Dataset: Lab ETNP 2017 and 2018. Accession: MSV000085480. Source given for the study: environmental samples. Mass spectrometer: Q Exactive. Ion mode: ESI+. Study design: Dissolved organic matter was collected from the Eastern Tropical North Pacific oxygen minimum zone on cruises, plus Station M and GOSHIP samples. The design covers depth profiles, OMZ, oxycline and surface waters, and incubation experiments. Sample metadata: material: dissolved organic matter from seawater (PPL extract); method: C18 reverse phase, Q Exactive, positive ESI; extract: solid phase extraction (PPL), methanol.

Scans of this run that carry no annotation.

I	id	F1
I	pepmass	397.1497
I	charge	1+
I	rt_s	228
"ProductMz","relative abundance"
"397.152","100"
"379.144","86"
"315.123","61"
"333.135","56"
"361.127","54"
"380.134","48"
"227.107","46"
"343.118","40"
"362.124","38"
"365.135","37"
"255.103","36"
"301.109","36"
"269.117","36"
"319.121","35"
"333.098","35"
"241.124","34"
"199.112","32"
"259.096","31"
//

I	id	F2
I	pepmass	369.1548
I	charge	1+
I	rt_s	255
"ProductMz","relative abundance"
"287.128","100"
"351.148","95"
"352.142","93"
"305.138","92"
"333.133","86"
"245.117","78"
"273.112","72"
"334.133","71"
"315.122","66"
"217.086","66"
"199.112","64"
"305.102","61"
"173.096","61"
"259.134","60"
"291.124","60"
"231.101","57"
"245.080","57"
"171.117","54"
//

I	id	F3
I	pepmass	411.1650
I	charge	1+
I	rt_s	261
"ProductMz","relative abundance"
"411.170","100"
"329.139","94"
"347.150","83"
"393.161","82"
"375.146","81"
"347.113","64"
"394.155","56"
"379.153","55"
"287.128","54"
"227.108","54"
"269.117","53"
"333.134","52"
"376.144","51"
"213.091","51"
"231.102","50"
"315.123","49"
"185.096","49"
"241.122","46"
//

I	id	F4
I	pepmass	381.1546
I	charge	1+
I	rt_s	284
"ProductMz","relative abundance"
"363.146","100"
"381.157","96"
"317.139","86"
"345.134","72"
"349.138","66"
"299.128","60"
"257.117","57"
"271.133","54"
"303.124","52"
"335.150","52"
"229.122","52"
"215.107","52"
"275.128","49"
"285.113","45"
"289.144","45"
"243.101","45"
"173.096","42"
"203.107","40"
//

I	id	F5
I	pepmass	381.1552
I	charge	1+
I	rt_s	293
"ProductMz","relative abundance"
"317.139","100"
"363.143","98"
"381.158","97"
"345.134","88"
"257.117","73"
"271.133","69"
"285.112","65"
"215.107","62"
"303.123","62"
"229.122","55"
"239.107","55"
"299.128","55"
"275.128","49"
"243.101","49"
"243.138","49"
"201.091","49"
"335.150","46"
"211.112","43"
//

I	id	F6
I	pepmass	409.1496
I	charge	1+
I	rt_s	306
"ProductMz","relative abundance"
"409.145","100"
"345.134","57"
"391.132","48"
"331.118","46"
"285.112","44"
"391.186","43"
"299.128","39"
"257.117","38"
"271.132","37"
"377.127","37"
"303.123","35"
"373.168","35"
"317.140","35"
"327.156","34"
"313.107","34"
"363.145","33"
"345.171","32"
"327.127","32"
//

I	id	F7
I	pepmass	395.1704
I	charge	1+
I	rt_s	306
"ProductMz","relative abundance"
"377.164","100"
"359.150","80"
"395.176","77"
"331.155","76"
"313.143","73"
"271.133","58"
"229.123","58"
"317.140","57"
"257.117","55"
"363.156","53"
"285.146","52"
"253.123","52"
"201.092","48"
"299.128","48"
"378.159","47"
"215.107","47"
"285.113","46"
"225.128","45"
//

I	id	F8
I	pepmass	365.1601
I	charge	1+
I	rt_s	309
"ProductMz","relative abundance"
"365.163","100"
"347.151","84"
"301.143","71"
"241.122","53"
"329.139","52"
"255.138","49"
"319.155","47"
"287.128","46"
"333.143","43"
"227.107","40"
"199.112","39"
"283.133","37"
"273.113","36"
"305.139","36"
"213.127","34"
"245.116","33"
"273.145","33"
"157.101","33"
//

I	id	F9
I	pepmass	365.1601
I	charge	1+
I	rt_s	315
"ProductMz","relative abundance"
"347.151","100"
"301.143","93"
"365.164","91"
"287.128","62"
"319.154","62"
"227.106","60"
"329.138","57"
"305.060","57"
"241.122","53"
"259.133","52"
"273.147","50"
"199.112","50"
"157.101","48"
"283.133","47"
"269.117","46"
"255.136","44"
"305.140","41"
"185.096","41"
//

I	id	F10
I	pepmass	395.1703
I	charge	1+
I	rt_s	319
"ProductMz","relative abundance"
"395.174","100"
"377.162","96"
"359.150","95"
"331.154","90"
"317.139","78"
"271.133","78"
"313.143","73"
"299.128","63"
"285.148","62"
"253.122","62"
"378.161","60"
"225.128","55"
"229.123","53"
"289.143","52"
"285.112","51"
"215.107","51"
"243.138","50"
"257.117","50"
//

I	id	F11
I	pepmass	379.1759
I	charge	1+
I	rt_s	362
"ProductMz","relative abundance"
"379.180","100"
"361.167","60"
"315.159","51"
"301.144","42"
"343.155","37"
"255.138","36"
"283.133","33"
"333.170","33"
"245.127","32"
"241.123","32"
"227.107","29"
"245.154","29"
"361.127","28"
"297.149","28"
"171.117","27"
"273.147","27"
"173.096","26"
"259.132","26"
//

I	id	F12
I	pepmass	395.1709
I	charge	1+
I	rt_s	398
"ProductMz","relative abundance"
"395.167","100"
"317.139","89"
"377.155","69"
"299.128","68"
"331.155","65"
"271.133","62"
"257.118","56"
"229.123","52"
"173.096","50"
"253.122","50"
"171.116","49"
"215.107","47"
"303.160","47"
"225.128","46"
"378.158","46"
"183.116","45"
"119.086","44"
"317.175","44"
//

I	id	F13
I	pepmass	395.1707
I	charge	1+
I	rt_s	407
"ProductMz","relative abundance"
"395.167","100"
"317.138","78"
"377.155","68"
"257.117","62"
"285.148","56"
"299.127","54"
"271.133","54"
"299.163","50"
"331.154","49"
"229.123","45"
"289.144","44"
"199.112","42"
"359.187","42"
"257.153","42"
"161.097","41"
"119.085","40"
"171.118","40"
"173.096","39"
//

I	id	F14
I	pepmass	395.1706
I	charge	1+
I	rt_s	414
"ProductMz","relative abundance"
"395.167","100"
"257.117","50"
"377.156","50"
"271.133","47"
"299.164","46"
"317.138","43"
"299.128","41"
"229.123","38"
"157.101","36"
"285.112","35"
"119.085","34"
"303.159","33"
"173.096","33"
"243.139","33"
"225.128","33"
"145.101","33"
"215.107","32"
"363.141","32"
//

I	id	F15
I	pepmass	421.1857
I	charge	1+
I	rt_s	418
"ProductMz","relative abundance"
"421.190","100"
"403.172","36"
"325.144","34"
"297.148","30"
"343.154","27"
"389.158","25"
"361.165","25"
"119.085","24"
"135.080","22"
"241.122","22"
"255.139","21"
"357.170","21"
"339.160","21"
"269.153","21"
"283.133","21"
"171.117","20"
"311.163","20"
"357.207","20"
//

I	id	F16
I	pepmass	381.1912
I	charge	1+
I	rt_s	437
"ProductMz","relative abundance"
"317.096","100"
"363.181","74"
"303.159","70"
"381.194","62"
"285.148","60"
"346.171","56"
"317.173","56"
"243.138","56"
"187.112","55"
"271.133","54"
"109.065","51"
"349.124","48"
"345.170","48"
"331.154","45"
"364.184","45"
"173.096","43"
"157.102","43"
"215.108","42"
//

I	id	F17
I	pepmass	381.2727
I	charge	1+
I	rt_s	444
"ProductMz","relative abundance"
"381.272","100"
"303.159","15"
"363.182","14"
"285.148","14"
"317.175","13"
"364.185","11"
"257.154","11"
"161.096","11"
"346.172","11"
"345.170","11"
"271.133","11"
"187.112","10"
"145.101","10"
"243.138","10"
"215.107","9"
"331.154","9"
"229.122","9"
"173.096","8"
//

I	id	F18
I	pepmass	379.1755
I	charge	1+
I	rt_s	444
"ProductMz","relative abundance"
"379.171","100"
"361.165","49"
"301.143","44"
"347.154","39"
"255.137","36"
"333.170","35"
"283.133","35"
"241.122","34"
"273.148","33"
"319.155","31"
"157.101","30"
"329.139","29"
"343.154","29"
"361.203","29"
"283.169","29"
"199.112","28"
"107.086","28"
"173.096","28"
//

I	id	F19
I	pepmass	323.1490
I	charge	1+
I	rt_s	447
"ProductMz","relative abundance"
"231.102","100"
"305.175","77"
"203.107","75"
"245.117","74"
"217.123","71"
"305.138","63"
"287.164","57"
"291.123","52"
"277.143","51"
"109.065","51"
"157.101","51"
"159.117","48"
"185.096","48"
"259.096","48"
"161.096","47"
"171.117","45"
"263.127","44"
"189.091","44"
//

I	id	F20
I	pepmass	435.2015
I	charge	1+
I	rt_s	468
"ProductMz","relative abundance"
"435.205","100"
"417.184","23"
"357.170","21"
"297.148","19"
"109.102","18"
"133.101","17"
"213.128","16"
"311.163","16"
"95.049","16"
"403.175","16"
"121.101","15"
"119.086","14"
"95.086","14"
"107.086","14"
"203.107","14"
"81.070","13"
"157.102","13"
"339.159","13"
//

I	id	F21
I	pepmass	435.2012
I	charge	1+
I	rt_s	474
"ProductMz","relative abundance"
"435.205","100"
"171.117","21"
"297.149","20"
"227.108","19"
"95.086","18"
"95.049","18"
"311.163","17"
"105.070","17"
"133.101","17"
"339.160","17"
"119.086","16"
"211.112","16"
"187.111","16"
"159.118","16"
"135.080","16"
"143.086","16"
"159.081","15"
"213.126","15"
//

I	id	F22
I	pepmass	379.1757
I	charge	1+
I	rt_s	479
"ProductMz","relative abundance"
"379.173","100"
"347.186","52"
"291.123","42"
"361.201","42"
"347.148","41"
"329.175","39"
"361.166","39"
"301.143","38"
"173.097","35"
"343.191","35"
"205.122","35"
"301.179","33"
"315.158","33"
"259.134","32"
"269.153","30"
"273.148","30"
"123.081","30"
"241.123","30"
//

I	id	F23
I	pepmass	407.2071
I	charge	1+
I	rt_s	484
"ProductMz","relative abundance"
"407.213","100"
"389.197","36"
"109.065","30"
"269.153","26"
"343.191","26"
"329.174","26"
"157.102","26"
"107.086","24"
"133.101","22"
"199.112","22"
"371.186","21"
"145.101","21"
"311.163","21"
"119.085","20"
"171.117","20"
"241.122","19"
"357.170","19"
"185.133","19"
//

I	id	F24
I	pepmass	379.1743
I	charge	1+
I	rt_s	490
"ProductMz","relative abundance"
"379.173","100"
"301.143","12"
"269.154","12"
"347.148","10"
"329.175","10"
"255.137","10"
"361.201","10"
"287.163","10"
"159.117","9"
"361.164","9"
"283.133","9"
"109.065","9"
"241.122","9"
"283.169","9"
"343.191","9"
"199.112","9"
"173.096","9"
"123.080","9"
//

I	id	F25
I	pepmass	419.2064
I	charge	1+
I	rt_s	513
"ProductMz","relative abundance"
"419.211","100"
"401.194","22"
"107.085","21"
"119.086","20"
"327.159","17"
"323.164","16"
"195.117","16"
"341.175","16"
"109.065","16"
"83.049","16"
"171.117","15"
"95.086","10"
"369.169","10"
"337.215","9"
"401.237","9"
"85.065","9"
"199.112","9"
"145.101","9"
//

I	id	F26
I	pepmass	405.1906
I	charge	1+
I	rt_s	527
"ProductMz","relative abundance"
"405.186","100"
"369.209","17"
"175.112","17"
"225.128","16"
"119.086","16"
"109.065","15"
"107.086","15"
"373.164","14"
"341.211","14"
"137.059","9"
"327.159","9"
"387.219","9"
"157.101","9"
"327.195","9"
"185.097","9"
"163.112","9"
"183.117","9"
"387.176","8"
//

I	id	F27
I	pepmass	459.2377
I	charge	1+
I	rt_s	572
"ProductMz","relative abundance"
"459.244","100"
"121.101","32"
"81.070","31"
"107.086","30"
"95.086","27"
"145.101","25"
"171.117","24"
"213.127","24"
"105.070","22"
"119.086","14"
"123.081","14"
"137.096","14"
"109.065","14"
"143.086","13"
"161.097","13"
"91.054","13"
"165.091","13"
"109.101","13"
//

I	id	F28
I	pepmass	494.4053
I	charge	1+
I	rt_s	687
"ProductMz","relative abundance"
"283.264","100"
"129.091","94"
"261.496","7"
"83.491","5"
"88.550","5"
//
